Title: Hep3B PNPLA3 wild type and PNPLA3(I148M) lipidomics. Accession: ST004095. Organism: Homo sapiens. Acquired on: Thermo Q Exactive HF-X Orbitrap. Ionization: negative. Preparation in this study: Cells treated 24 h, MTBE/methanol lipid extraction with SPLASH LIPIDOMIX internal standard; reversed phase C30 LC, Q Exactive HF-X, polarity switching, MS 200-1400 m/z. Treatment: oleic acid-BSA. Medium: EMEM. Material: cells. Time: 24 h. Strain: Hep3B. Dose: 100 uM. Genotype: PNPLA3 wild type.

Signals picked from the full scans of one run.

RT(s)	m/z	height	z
571	817.5049	1.5e5	-
571	608.4513	7.3e4	-
572	828.4794	2.0e5	1
572	786.5304	5.1e4	-
572	1014.4455	4.1e4	-
573	706.4661	2.6e5	1
573	896.4667	8.5e4	1
573	890.4507	4.8e4	-
573	666.4928	4.6e4	-
573	243.1599	3.9e4	-
574	564.4033	1.9e5	1
574	847.5472	6.0e4	-
574	721.5505	2.9e5	1
574	733.5039	1.6e5	1
574	869.5202	1.0e5	1
574	778.4650	3.8e4	-
575	660.4612	2.9e5	-
575	652.4562	5.1e4	-
575	771.5811	4.9e4	-
575	1363.0345	4.5e4	-
577	356.1440	3.9e4	-
578	874.5604	2.5e5	1
578	250.9645	4.2e4	-
579	951.2355	1.2e5	1
579	922.4836	7.1e4	-
579	1019.2221	6.9e4	1
579	978.4912	6.1e4	-
579	818.5546	5.7e4	-
580	223.0280	6.2e4	-
580	911.5079	5.6e4	-
580	269.2124	4.2e4	-
581	854.4962	1.8e5	1
582	780.5188	1.8e5	1
582	207.0882	6.7e4	-
583	1084.6642	2.8e5	1
583	793.5028	2.0e5	1
584	925.5066	3.4e5	1
584	993.4939	1.1e5	-
584	765.5757	8.6e4	-
584	236.9296	5.8e4	-
584	831.6454	4.9e4	-
584	398.3721	4.2e4	-
584	1225.7431	1.3e5	1
584	1339.7341	8.3e4	1
584	1588.0478	6.0e4	-
584	248.9525	5.8e4	-
585	910.5048	1.3e5	-
585	573.4160	1.2e5	1
585	830.5952	7.5e4	-
586	900.5763	1.3e5	1
586	775.6161	6.9e4	-
586	863.5071	5.6e4	-
587	714.5076	3.2e5	1
587	865.5215	1.0e5	-
587	681.6152	9.7e4	-
587	283.1915	4.0e4	-
588	889.5201	8.6e4	-
588	806.5368	6.4e4	-
588	771.5754	5.4e4	-
589	764.5236	1.6e5	-
589	220.8770	8.2e4	-
589	285.2071	4.8e4	-
590	299.9189	2.3e5	-
590	1013.4923	2.2e5	1
590	859.5873	1.8e5	1
590	1613.0636	1.8e5	1
590	891.2395	1.2e5	-
590	875.9327	1.1e5	-
590	1790.0519	9.8e4	-
590	1572.0833	9.2e4	1
590	482.3355	8.4e4	-
590	219.8782	8.1e4	-
590	474.2858	7.7e4	-
590	967.4956	7.7e4	1
590	220.8834	7.5e4	-
590	997.5156	7.1e4	-
590	1681.0469	4.7e4	-
591	1768.0732	3.2e5	1
591	884.4360	1.7e5	-
591	901.5059	1.1e5	-
591	302.8301	8.2e4	-
591	220.8896	8.0e4	-
591	892.2597	7.9e4	-
591	221.1347	7.7e4	-
591	737.5790	6.9e4	-
591	839.6186	6.3e4	-
591	787.4747	5.7e4	-
591	876.9172	5.5e4	-
591	295.2276	5.2e4	-
592	1087.4953	1.3e5	-
592	1081.4794	1.2e5	-
592	764.6061	8.9e4	-
592	846.5281	8.6e4	-
592	212.9103	7.3e4	-
593	922.6109	1.2e5	1
593	743.6341	1.1e5	-
593	707.4670	8.9e4	-
593	719.5395	4.7e4	-
593	733.4571	3.8e4	-
594	804.4786	2.3e5	1
